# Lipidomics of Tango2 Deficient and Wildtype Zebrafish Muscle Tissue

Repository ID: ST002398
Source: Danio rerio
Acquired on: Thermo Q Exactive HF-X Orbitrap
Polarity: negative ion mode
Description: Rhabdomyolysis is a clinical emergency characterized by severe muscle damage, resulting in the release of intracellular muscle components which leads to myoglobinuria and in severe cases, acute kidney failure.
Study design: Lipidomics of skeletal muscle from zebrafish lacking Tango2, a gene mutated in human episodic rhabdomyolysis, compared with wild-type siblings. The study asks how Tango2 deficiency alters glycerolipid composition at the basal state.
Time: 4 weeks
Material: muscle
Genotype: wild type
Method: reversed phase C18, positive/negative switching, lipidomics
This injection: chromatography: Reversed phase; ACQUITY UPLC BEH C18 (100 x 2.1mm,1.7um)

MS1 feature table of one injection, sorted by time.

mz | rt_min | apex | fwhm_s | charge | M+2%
759.643 | 11.95 | 2.2e6 | 7 | 1 | -
780.376 | 11.95 | 1.3e6 | 7 | 1 | 102
872.620 | 11.95 | 1.3e6 | 5 | 1 | -
801.669 | 11.95 | 9.6e5 | 7 | - | -
1131.791 | 11.95 | 9.2e5 | 12 | - | -
787.529 | 11.95 | 7.9e5 | 11 | - | -
626.576 | 11.95 | 7.1e5 | 7 | - | -
770.540 | 11.95 | 6.8e5 | 5 | - | -
837.639 | 11.95 | 6.7e5 | 13 | - | -
792.594 | 11.95 | 6.6e5 | 8 | - | -
580.569 | 11.95 | 6.5e5 | 11 | - | -
922.658 | 11.95 | 4.7e5 | 13 | - | -
976.737 | 11.95 | 4.4e5 | 9 | - | -
808.515 | 11.95 | 3.6e5 | 20 | - | -
249.979 | 11.95 | 2.9e5 | 12 | - | -
494.107 | 11.95 | 2.7e5 | 15 | - | -
604.570 | 11.97 | 2.9e6 | 7 | 1 | -
863.693 | 11.97 | 1.7e6 | 7 | 1 | -
803.669 | 11.97 | 1.6e6 | 13 | 1 | -
1038.720 | 11.97 | 1.5e6 | 9 | 1 | -
920.655 | 11.97 | 1.5e6 | 13 | - | -
1458.129 | 11.97 | 1.4e6 | 5 | 1 | -
915.496 | 11.97 | 1.3e6 | 8 | 1 | -
813.544 | 11.97 | 1.2e6 | 8 | - | -
281.249 | 11.97 | 1.2e6 | 8 | - | -
846.671 | 11.97 | 9.9e5 | 7 | - | -
881.681 | 11.97 | 9.3e5 | 5 | - | -
937.675 | 11.97 | 8.0e5 | 7 | 1 | -
640.547 | 11.97 | 7.9e5 | 7 | 1 | -
464.316 | 11.97 | 6.7e5 | 7 | - | -
864.537 | 11.97 | 6.3e5 | 24 | - | -
828.491 | 11.97 | 5.0e5 | 5 | - | -
762.510 | 11.97 | 4.8e5 | 31 | - | -
831.784 | 11.97 | 4.8e5 | 13 | - | -
874.494 | 11.97 | 4.7e5 | 5 | - | -
1765.957 | 11.97 | 4.3e5 | 20 | - | -
858.528 | 11.97 | 4.0e5 | 7 | - | -
978.703 | 11.97 | 3.9e5 | 5 | - | -
1518.190 | 11.97 | 3.3e5 | 7 | - | -
624.596 | 11.99 | 2.7e6 | 7 | 1 | -
846.605 | 11.99 | 1.4e6 | 5 | - | -
1544.203 | 11.99 | 1.3e6 | 5 | 1 | 52
670.602 | 11.99 | 1.0e6 | 7 | 1 | -
876.627 | 11.99 | 1.0e6 | 13 | - | -
814.645 | 11.99 | 8.8e5 | 13 | - | -
803.753 | 11.99 | 7.7e5 | 21 | - | -
787.650 | 11.99 | 4.8e5 | 7 | - | -
759.728 | 11.99 | 4.7e5 | 13 | - | -
828.578 | 11.99 | 4.7e5 | 9 | - | -
301.674 | 11.99 | 3.6e5 | 16 | - | -
367.019 | 11.99 | 3.6e5 | 30 | - | -
1016.731 | 12.02 | 2.1e6 | 5 | 1 | -
908.654 | 12.02 | 2.0e6 | 5 | 1 | 74
902.697 | 12.02 | 1.8e6 | 7 | 1 | -
877.631 | 12.02 | 1.4e6 | 8 | 1 | -
804.578 | 12.02 | 1.4e6 | 8 | - | -
850.614 | 12.02 | 1.4e6 | 7 | 1 | -
903.650 | 12.02 | 7.7e5 | 8 | - | -
931.678 | 12.02 | 7.2e5 | 11 | - | -
471.025 | 12.02 | 3.4e5 | 25 | - | -
810.606 | 12.04 | 2.3e6 | 17 | 1 | -
731.577 | 12.04 | 2.0e6 | 12 | - | -
704.558 | 12.04 | 1.5e6 | 12 | - | -
1054.709 | 12.04 | 8.1e5 | 5 | 1 | -
1081.728 | 12.04 | 5.9e5 | 7 | - | -
1673.316 | 12.06 | 1.6e6 | 8 | 1 | 58
863.529 | 12.06 | 1.4e6 | 28 | - | -
879.594 | 12.06 | 9.1e5 | 13 | 1 | -
1647.306 | 12.06 | 7.9e5 | 5 | 1 | -
662.573 | 12.06 | 4.6e5 | 7 | - | -
892.664 | 12.08 | 2.8e6 | 9 | - | -
1689.360 | 12.08 | 2.2e6 | 5 | 1 | 49
909.693 | 12.08 | 2.0e6 | 8 | - | -
971.657 | 12.08 | 1.3e6 | 5 | 1 | 40
713.622 | 12.08 | 1.1e6 | 8 | 1 | -
1725.351 | 12.08 | 8.9e5 | 5 | 1 | -
1541.241 | 12.08 | 7.7e5 | 9 | 1 | 86
1878.418 | 12.08 | 7.7e5 | 7 | - | -
729.618 | 12.08 | 7.2e5 | 49 | - | -
650.611 | 12.08 | 6.6e5 | 8 | - | -
1027.870 | 12.08 | 6.4e5 | 59 | - | -
726.585 | 12.08 | 6.0e5 | 9 | - | -
553.841 | 12.08 | 3.6e5 | 46 | - | -
747.617 | 12.08 | 2.8e5 | 10 | - | -
849.652 | 12.10 | 2.8e6 | 12 | - | -
1011.876 | 12.10 | 2.4e6 | 9 | 1 | 34
840.616 | 12.10 | 2.4e6 | 9 | 1 | -
689.684 | 12.10 | 1.9e6 | 8 | 1 | -
990.713 | 12.10 | 1.9e6 | 7 | - | -
1662.332 | 12.10 | 5.8e5 | 5 | 1 | -
1700.340 | 12.10 | 4.8e5 | 6 | - | -
902.651 | 12.10 | 4.4e5 | 8 | - | -
431.013 | 12.10 | 3.3e5 | 24 | - | -
1644.343 | 12.13 | 2.1e6 | 6 | 1 | 60
823.674 | 12.13 | 2.1e6 | 6 | - | -
1030.732 | 12.13 | 2.0e6 | 6 | 1 | -
622.580 | 12.13 | 1.5e6 | 8 | 1 | -
930.675 | 12.13 | 1.1e6 | 13 | - | -
654.565 | 12.13 | 1.1e6 | 5 | - | -
804.756 | 12.13 | 5.7e5 | 21 | - | -
1657.331 | 12.13 | 4.9e5 | 5 | - | -
353.201 | 12.13 | 4.0e5 | 38 | - | -
895.136 | 12.13 | 3.7e5 | 22 | - | -
899.649 | 12.15 | 2.9e6 | 6 | 1 | -
719.695 | 12.15 | 2.0e6 | 8 | 1 | -
743.580 | 12.15 | 1.7e6 | 17 | - | -
218.875 | 12.15 | 1.6e6 | 22 | - | -
642.562 | 12.15 | 1.5e6 | 6 | 1 | -
746.615 | 12.15 | 7.4e5 | 40 | - | -
805.584 | 12.15 | 7.1e5 | 49 | - | -
851.567 | 12.15 | 6.3e5 | 13 | 1 | -
828.581 | 12.15 | 4.5e5 | 20 | - | -
812.621 | 12.15 | 4.3e5 | 12 | - | -
367.036 | 12.15 | 4.1e5 | 6 | - | -
405.017 | 12.15 | 2.3e5 | 6 | - | -
1618.328 | 12.17 | 2.2e6 | 5 | 1 | -
680.622 | 12.17 | 1.6e6 | 8 | 1 | -
218.882 | 12.17 | 1.5e6 | 10 | - | -
655.565 | 12.17 | 1.4e6 | 8 | 1 | -
493.500 | 12.17 | 1.3e6 | 14 | - | -
364.359 | 12.17 | 1.2e6 | 6 | - | -
680.579 | 12.17 | 1.2e6 | 5 | 1 | -
1018.597 | 12.17 | 9.6e5 | 5 | 1 | -
945.640 | 12.17 | 9.2e5 | 5 | 1 | -
1631.319 | 12.17 | 9.1e5 | 5 | - | -
850.654 | 12.17 | 7.8e5 | 18 | - | -
842.676 | 12.17 | 6.3e5 | 5 | - | -
562.558 | 12.17 | 4.5e5 | 5 | - | -
591.575 | 12.17 | 4.1e5 | 10 | - | -
717.435 | 12.19 | 2.4e6 | 6 | 1 | 67
775.757 | 12.19 | 1.6e6 | 6 | 1 | -
1560.255 | 12.19 | 9.5e5 | 5 | - | -
822.605 | 12.19 | 7.6e5 | 5 | - | -
782.607 | 12.19 | 6.3e5 | 12 | - | -
755.411 | 12.19 | 4.5e5 | 5 | - | -
747.499 | 12.19 | 4.4e5 | 52 | - | -
812.583 | 12.19 | 4.0e5 | 7 | - | -
707.597 | 12.19 | 3.3e5 | 6 | - | -
812.547 | 12.19 | 3.3e5 | 13 | - | -
936.675 | 12.21 | 1.7e6 | 8 | 1 | -
1310.126 | 12.21 | 1.0e6 | 7 | 1 | -
964.702 | 12.21 | 9.7e5 | 10 | 1 | -
474.287 | 12.21 | 2.8e5 | 47 | - | -
320.997 | 12.21 | 2.8e5 | 24 | - | -
746.573 | 12.23 | 2.7e6 | 8 | 1 | 12
806.610 | 12.23 | 1.1e6 | 7 | - | -
789.551 | 12.23 | 1.1e6 | 97 | - | -
840.578 | 12.23 | 7.2e5 | 7 | 1 | -
922.665 | 12.23 | 5.1e5 | 7 | - | -
309.174 | 12.23 | 4.5e5 | 58 | - | -
762.510 | 12.23 | 4.4e5 | 34 | - | -
800.547 | 12.23 | 4.3e5 | 17 | - | -
301.673 | 12.23 | 4.2e5 | 12 | - | -
1185.739 | 12.23 | 3.8e5 | 22 | - | -
501.016 | 12.23 | 3.6e5 | 36 | - | -
1145.809 | 12.25 | 1.2e6 | 7 | 1 | -
655.610 | 12.25 | 8.0e5 | 7 | - | -
890.644 | 12.25 | 5.5e5 | 16 | 1 | -
536.795 | 12.25 | 2.5e5 | 7 | - | -
838.682 | 12.28 | 1.8e6 | 10 | 1 | -
835.675 | 12.28 | 1.5e6 | 7 | - | -
895.694 | 12.28 | 1.4e6 | 7 | 1 | 28
877.707 | 12.28 | 1.3e6 | 12 | 1 | -
906.683 | 12.28 | 9.8e5 | 7 | - | -
716.621 | 12.28 | 6.6e5 | 8 | - | -
744.590 | 12.28 | 6.2e5 | 13 | - | -
670.617 | 12.28 | 4.3e5 | 5 | 1 | -
984.742 | 12.28 | 3.1e5 | 7 | - | -
204.940 | 12.28 | 3.0e5 | 19 | - | -
216.989 | 12.28 | 3.0e5 | 146 | - | -
870.711 | 12.30 | 2.5e6 | 8 | - | -
840.651 | 12.30 | 1.6e6 | 8 | 1 | -
692.579 | 12.30 | 1.2e6 | 5 | 1 | -
733.710 | 12.30 | 6.0e5 | 14 | - | -
768.596 | 12.30 | 5.4e5 | 12 | - | -
916.714 | 12.30 | 5.3e5 | 11 | - | -
719.593 | 12.30 | 5.3e5 | 10 | - | -
806.392 | 12.30 | 5.1e5 | 5 | - | -
808.389 | 12.30 | 4.2e5 | 7 | - | -
390.375 | 12.30 | 3.5e5 | 7 | - | -
768.557 | 12.30 | 2.6e5 | 17 | - | -
492.111 | 12.30 | 2.5e5 | 5 | - | -
945.495 | 12.30 | 2.4e5 | 5 | - | -
581.528 | 12.30 | 2.3e5 | 8 | - | -
913.676 | 12.32 | 2.7e6 | 8 | 1 | -
678.606 | 12.32 | 1.8e6 | 12 | 1 | -
632.601 | 12.32 | 1.5e6 | 13 | - | -
862.584 | 12.32 | 7.4e5 | 11 | - | -
923.583 | 12.32 | 6.9e5 | 5 | - | -
861.584 | 12.32 | 5.0e5 | 12 | - | -
734.714 | 12.32 | 4.6e5 | 8 | - | -
668.579 | 12.32 | 4.6e5 | 12 | - | -
703.699 | 12.32 | 4.2e5 | 24 | - | -
933.703 | 12.32 | 2.9e5 | 15 | - | -
379.000 | 12.32 | 1.9e5 | 9 | - | -
875.660 | 12.34 | 2.9e6 | 12 | 1 | -
814.637 | 12.34 | 1.9e6 | 12 | 1 | -
990.716 | 12.34 | 1.5e6 | 7 | 1 | -
773.741 | 12.34 | 1.4e6 | 16 | 1 | -
630.586 | 12.34 | 1.3e6 | 7 | 1 | -
788.619 | 12.34 | 1.2e6 | 7 | 1 | -
765.628 | 12.34 | 1.1e6 | 15 | 1 | -
826.682 | 12.34 | 9.9e5 | 8 | 1 | -
507.516 | 12.34 | 8.3e5 | 28 | 1 | -
861.656 | 12.34 | 7.5e5 | 7 | - | -
927.689 | 12.34 | 7.2e5 | 12 | 1 | -
930.701 | 12.34 | 6.2e5 | 5 | 1 | -
778.565 | 12.34 | 4.2e5 | 49 | - | -
846.803 | 12.34 | 3.7e5 | 12 | - | -
878.594 | 12.34 | 3.2e5 | 16 | - | -
865.581 | 12.34 | 3.1e5 | 12 | - | -
958.727 | 12.36 | 2.2e6 | 7 | 1 | -
676.591 | 12.36 | 2.1e6 | 7 | 1 | -
893.610 | 12.36 | 1.5e6 | 11 | 1 | 28
710.633 | 12.36 | 1.5e6 | 8 | 1 | -
791.751 | 12.36 | 1.4e6 | 9 | 1 | 19
1004.729 | 12.36 | 1.0e6 | 7 | - | -
364.360 | 12.36 | 9.4e5 | 7 | - | -
1016.737 | 12.36 | 9.0e5 | 7 | - | -
926.691 | 12.36 | 7.3e5 | 13 | - | -
897.603 | 12.36 | 7.2e5 | 7 | 1 | -
1337.869 | 12.36 | 7.1e5 | 5 | - | -
933.580 | 12.36 | 6.7e5 | 12 | - | -
700.605 | 12.36 | 5.9e5 | 12 | 1 | -
831.785 | 12.36 | 5.8e5 | 19 | 1 | -
958.682 | 12.36 | 4.0e5 | 9 | - | -
900.617 | 12.36 | 4.0e5 | 9 | - | -
906.190 | 12.36 | 3.2e5 | 16 | - | -
420.991 | 12.36 | 3.2e5 | 10 | - | -
757.748 | 12.36 | 2.3e5 | 9 | - | -
610.561 | 12.36 | 2.1e5 | 19 | - | -
731.450 | 12.39 | 2.0e6 | 5 | 1 | 77
817.685 | 12.39 | 1.2e6 | 13 | 1 | -
669.582 | 12.39 | 1.1e6 | 7 | 1 | -
630.560 | 12.39 | 7.6e5 | 7 | - | -
857.639 | 12.39 | 7.5e5 | 8 | - | -
701.513 | 12.39 | 6.6e5 | 16 | 1 | -
657.580 | 12.39 | 3.6e5 | 5 | - | -
264.991 | 12.39 | 3.0e5 | 9 | - | -
718.540 | 12.39 | 2.8e5 | 8 | - | -
702.550 | 12.39 | 2.3e5 | 9 | - | -
491.050 | 12.39 | 2.3e5 | 12 | - | -
704.702 | 12.39 | 1.9e5 | 13 | - | -
962.690 | 12.41 | 2.1e6 | 7 | 1 | -
789.772 | 12.41 | 1.2e6 | 8 | 1 | -
694.638 | 12.41 | 1.1e6 | 8 | 1 | -
591.587 | 12.41 | 8.5e5 | 5 | - | -
805.768 | 12.41 | 7.6e5 | 9 | 1 | -
822.687 | 12.41 | 5.5e5 | 15 | 1 | -
627.561 | 12.41 | 4.8e5 | 7 | - | -
793.066 | 12.41 | 3.1e5 | 9 | - | -
319.817 | 12.41 | 2.1e5 | 9 | - | -
638.614 | 12.43 | 2.5e6 | 5 | 1 | -
787.757 | 12.43 | 1.8e6 | 9 | 1 | -
684.617 | 12.43 | 1.2e6 | 7 | 1 | -
810.689 | 12.43 | 1.1e6 | 7 | - | -
704.597 | 12.43 | 1.0e6 | 7 | - | -
674.588 | 12.43 | 7.3e5 | 9 | - | -
819.785 | 12.43 | 7.2e5 | 7 | 1 | -
633.604 | 12.43 | 5.8e5 | 13 | - | -
731.619 | 12.43 | 5.3e5 | 7 | - | -
889.825 | 12.43 | 4.2e5 | 19 | - | -
706.597 | 12.43 | 3.1e5 | 10 | - | -
835.649 | 12.45 | 2.6e6 | 7 | 1 | 54
1011.875 | 12.45 | 2.5e6 | 7 | 1 | 29
831.623 | 12.45 | 1.7e6 | 5 | - | -
859.673 | 12.45 | 1.5e6 | 5 | - | -
1028.866 | 12.45 | 9.5e5 | 11 | 1 | -
620.601 | 12.45 | 8.5e5 | 15 | - | -
1001.844 | 12.45 | 8.1e5 | 8 | - | -
666.606 | 12.45 | 7.8e5 | 8 | 1 | -
662.611 | 12.45 | 5.7e5 | 5 | - | -
730.620 | 12.45 | 5.4e5 | 53 | - | -
991.905 | 12.45 | 5.3e5 | 8 | - | -
283.000 | 12.45 | 3.2e5 | 12 | - | -
341.003 | 12.45 | 3.1e5 | 25 | - | -
1666.962 | 12.45 | 2.9e5 | 15 | - | -
1003.846 | 12.48 | 3.7e5 | 5 | - | -
266.152 | 12.48 | 2.9e5 | 20 | - | -
784.669 | 12.50 | 1.5e6 | 5 | - | -
820.646 | 12.50 | 1.3e6 | 8 | 1 | -
786.604 | 12.50 | 1.1e6 | 10 | 1 | -
1002.755 | 12.50 | 4.8e5 | 12 | - | -
1026.758 | 12.50 | 3.8e5 | 5 | - | -
436.028 | 12.50 | 3.3e5 | 40 | - | -
1075.076 | 12.50 | 3.3e5 | 8 | - | -
735.724 | 12.50 | 1.9e5 | 7 | - | -
948.683 | 12.52 | 1.1e6 | 12 | 1 | -
1066.753 | 12.52 | 8.8e5 | 10 | 1 | -
959.711 | 12.52 | 8.1e5 | 4 | - | -
958.705 | 12.52 | 7.5e5 | 9 | - | -
714.624 | 12.52 | 5.2e5 | 18 | - | -
1006.732 | 12.52 | 4.0e5 | 8 | - | -
856.517 | 12.52 | 3.4e5 | 24 | - | -
873.831 | 12.52 | 3.2e5 | 15 | - | -
678.642 | 12.54 | 1.3e6 | 7 | 1 | -
636.596 | 12.54 | 1.2e6 | 7 | - | -
863.543 | 12.54 | 9.6e5 | 13 | - | -
724.649 | 12.54 | 7.5e5 | 8 | - | -
829.700 | 12.54 | 7.5e5 | 8 | - | -
782.391 | 12.54 | 7.2e5 | 8 | - | -
972.647 | 12.54 | 5.3e5 | 7 | - | -
965.706 | 12.54 | 3.3e5 | 7 | - | -
824.584 | 12.54 | 3.3e5 | 5 | - | -
492.110 | 12.54 | 2.2e5 | 14 | - | -
423.008 | 12.54 | 2.1e5 | 7 | - | -
278.987 | 12.54 | 1.5e5 | 9 | - | -
654.606 | 12.57 | 2.8e6 | 7 | 1 | 15
931.680 | 12.57 | 2.4e6 | 8 | - | -
730.578 | 12.57 | 1.6e6 | 8 | 1 | -
982.674 | 12.57 | 1.4e6 | 8 | 1 | -
884.725 | 12.57 | 1.2e6 | 5 | - | -
966.703 | 12.57 | 8.9e5 | 7 | - | -
784.389 | 12.57 | 7.4e5 | 8 | - | -
998.755 | 12.57 | 7.1e5 | 7 | - | -
1101.621 | 12.57 | 6.7e5 | 8 | - | -
1784.372 | 12.57 | 5.1e5 | 7 | 1 | 74
756.373 | 12.57 | 3.4e5 | 7 | - | -
1187.752 | 12.57 | 3.3e5 | 16 | - | -
1092.767 | 12.59 | 3.0e6 | 5 | 1 | 27
608.600 | 12.59 | 2.4e6 | 7 | 1 | -
832.647 | 12.59 | 1.9e6 | 5 | 1 | 35
938.687 | 12.59 | 9.3e5 | 8 | - | -
1033.751 | 12.59 | 7.8e5 | 7 | - | -
431.012 | 12.59 | 4.6e5 | 36 | - | -
758.373 | 12.59 | 3.6e5 | 8 | - | -
716.621 | 12.59 | 3.1e5 | 7 | - | -
437.023 | 12.59 | 2.4e5 | 16 | - | -
536.794 | 12.59 | 2.3e5 | 12 | - | -
261.893 | 12.59 | 2.2e5 | 11 | - | -
698.632 | 12.61 | 1.5e6 | 9 | 1 | -
956.660 | 12.61 | 1.1e6 | 7 | - | -
688.604 | 12.61 | 8.6e5 | 5 | - | -
801.772 | 12.61 | 4.0e5 | 21 | - | -
833.800 | 12.61 | 2.7e5 | 15 | - | -
326.988 | 12.61 | 2.1e5 | 8 | - | -
880.684 | 12.63 | 2.2e6 | 8 | 1 | -
921.702 | 12.63 | 1.9e6 | 8 | 1 | -
878.640 | 12.63 | 1.7e6 | 7 | 1 | -
1018.746 | 12.63 | 1.1e6 | 5 | 1 | -
823.676 | 12.63 | 6.1e5 | 5 | - | -
732.593 | 12.63 | 3.8e5 | 7 | - | -
301.674 | 12.63 | 3.5e5 | 8 | - | -
715.622 | 12.63 | 3.1e5 | 20 | - | -
332.997 | 12.63 | 2.6e5 | 13 | - | -
235.926 | 12.63 | 1.9e5 | 15 | - | -
787.672 | 12.66 | 1.8e6 | 7 | 1 | -
898.700 | 12.66 | 1.4e6 | 7 | 1 | -
690.607 | 12.66 | 1.2e6 | 7 | - | -
848.699 | 12.66 | 1.0e6 | 7 | - | -
875.681 | 12.66 | 8.8e5 | 8 | - | -
907.624 | 12.66 | 8.1e5 | 5 | 1 | -
644.602 | 12.66 | 7.9e5 | 5 | - | -
1437.890 | 12.66 | 7.8e5 | 16 | 1 | -
845.799 | 12.66 | 7.7e5 | 15 | 1 | -
953.699 | 12.66 | 6.7e5 | 8 | - | -
301.687 | 12.66 | 5.3e5 | 8 | - | -
966.720 | 12.68 | 1.6e6 | 9 | 1 | -
934.693 | 12.68 | 5.8e5 | 11 | - | -
798.655 | 12.68 | 4.8e5 | 7 | - | -
248.996 | 12.68 | 4.1e5 | 30 | - | -
803.751 | 12.68 | 3.1e5 | 11 | - | -
581.528 | 12.68 | 2.8e5 | 16 | - | -
432.124 | 12.68 | 2.5e5 | 21 | - | -
731.730 | 12.70 | 2.4e6 | 7 | 1 | 25
771.482 | 12.70 | 2.3e6 | 7 | 1 | 72
709.613 | 12.70 | 2.0e6 | 7 | 1 | -
761.741 | 12.70 | 1.8e6 | 8 | 1 | -
792.548 | 12.70 | 6.3e5 | 8 | - | -
207.139 | 12.70 | 5.8e5 | 21 | - | -
806.597 | 12.70 | 5.8e5 | 9 | - | -
760.613 | 12.70 | 5.6e5 | 9 | - | -
1075.078 | 12.70 | 3.1e5 | 54 | - | -
837.093 | 12.70 | 3.1e5 | 106 | - | -
455.014 | 12.70 | 2.0e5 | 16 | - | -
927.682 | 12.72 | 2.1e6 | 7 | - | -
682.637 | 12.72 | 2.0e6 | 13 | - | -
390.375 | 12.72 | 1.5e6 | 7 | 1 | -
218.878 | 12.72 | 1.5e6 | 11 | - | -
875.597 | 12.72 | 1.4e6 | 7 | 1 | -
708.653 | 12.72 | 1.2e6 | 9 | 1 | -
973.670 | 12.72 | 9.7e5 | 5 | - | -
1688.387 | 12.72 | 8.5e5 | 9 | - | -
915.571 | 12.72 | 8.0e5 | 7 | - | -
879.596 | 12.72 | 7.7e5 | 5 | 1 | -
664.627 | 12.72 | 6.1e5 | 7 | - | -
797.659 | 12.72 | 5.4e5 | 12 | - | -
521.531 | 12.72 | 5.1e5 | 24 | - | -
744.595 | 12.72 | 4.9e5 | 8 | - | -
223.028 | 12.72 | 4.6e5 | 40 | - | -
864.532 | 12.72 | 4.5e5 | 17 | - | -
616.606 | 12.72 | 4.4e5 | 7 | - | -
784.517 | 12.72 | 2.9e5 | 13 | - | -
1731.391 | 12.72 | 2.6e5 | 9 | - | -
247.000 | 12.72 | 2.4e5 | 36 | - | -
519.026 | 12.72 | 2.2e5 | 38 | - | -
849.665 | 12.74 | 2.9e6 | 12 | 1 | 47
817.804 | 12.74 | 1.4e6 | 7 | 1 | -
718.642 | 12.74 | 9.2e5 | 5 | - | -
672.631 | 12.74 | 9.0e5 | 7 | - | -
